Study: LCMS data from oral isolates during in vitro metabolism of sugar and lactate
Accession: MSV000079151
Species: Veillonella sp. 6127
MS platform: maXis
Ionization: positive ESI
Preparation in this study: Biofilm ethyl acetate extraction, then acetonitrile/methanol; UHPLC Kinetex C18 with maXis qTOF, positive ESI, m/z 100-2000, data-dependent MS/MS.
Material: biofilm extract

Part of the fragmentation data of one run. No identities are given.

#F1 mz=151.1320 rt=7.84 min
strong (>30%): 135.104 134.096
medium (5-30%): 151.132 136.107 120.079
weak (<5%): 122.097 118.066 132.004 106.067 135.135 58.041 93.069 148.115

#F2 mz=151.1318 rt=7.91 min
strong (>30%): 135.104 151.130 134.096
medium (5-30%): 136.106 120.081 121.079 106.067 135.136
weak (<5%): 119.074 108.074 121.032 138.888 91.051 107.072 132.002 149.118 135.013 137.142

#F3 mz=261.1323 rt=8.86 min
strong (>30%): 261.130
medium (5-30%): 219.933 258.949 216.991 228.994 245.922 143.998 203.145 222.170 238.960 194.938 259.279 240.192 238.139 221.935 151.982
weak (<5%): 220.940

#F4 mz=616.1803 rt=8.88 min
strong (>30%): 616.174 558.166
medium (5-30%): 558.220 322.985 557.158 499.158 559.162 411.446 480.951 465.938 229.931 270.976 505.027 343.996 512.920 134.996 391.785 564.950

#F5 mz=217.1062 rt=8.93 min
strong (>30%): 217.104
medium (5-30%): 195.130 173.023 208.079 119.003 215.128 143.004 119.046 146.956 183.176 165.000 174.968 215.034

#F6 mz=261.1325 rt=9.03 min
strong (>30%): 261.131
medium (5-30%): 196.969 203.150 259.281 259.202 175.121 246.972 135.002 157.935 184.942 238.007 238.870 140.052 149.021 221.148 196.938 242.920 170.977

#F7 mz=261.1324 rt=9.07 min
strong (>30%): 261.131
medium (5-30%): 222.181 116.049 208.107 223.947 229.084 230.094 203.139 219.010 108.974 200.003 128.986 259.275 214.020 178.958 230.958 200.036 243.205

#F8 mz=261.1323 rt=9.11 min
strong (>30%): 261.130
medium (5-30%): 167.984 179.960 259.115 203.136 134.930 220.961 129.974 171.944 259.284 219.136 224.036 229.039 157.895 155.951 238.944

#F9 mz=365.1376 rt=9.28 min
strong (>30%): 365.134
medium (5-30%): 335.118 255.002 274.958 265.958 134.911 287.310 297.060 319.927 206.926 239.227 292.879 340.142 264.279 295.970 319.137 278.022 327.233

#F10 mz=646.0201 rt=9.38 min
strong (>30%): 644.010
medium (5-30%): 646.014
weak (<5%): 562.847 120.969 408.915 643.498 559.989 566.209 541.560 586.490 642.442 301.107 322.214 374.979 576.183 240.229 335.194 472.862

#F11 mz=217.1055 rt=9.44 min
strong (>30%): 217.103
medium (5-30%): 165.971 128.988 133.928 167.005

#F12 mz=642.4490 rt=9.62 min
strong (>30%): 324.944 226.953 512.978 600.882 626.388 271.225 419.176 135.112 560.399 296.114 405.926 429.115 613.687 135.008 290.948 464.997 495.332 627.280
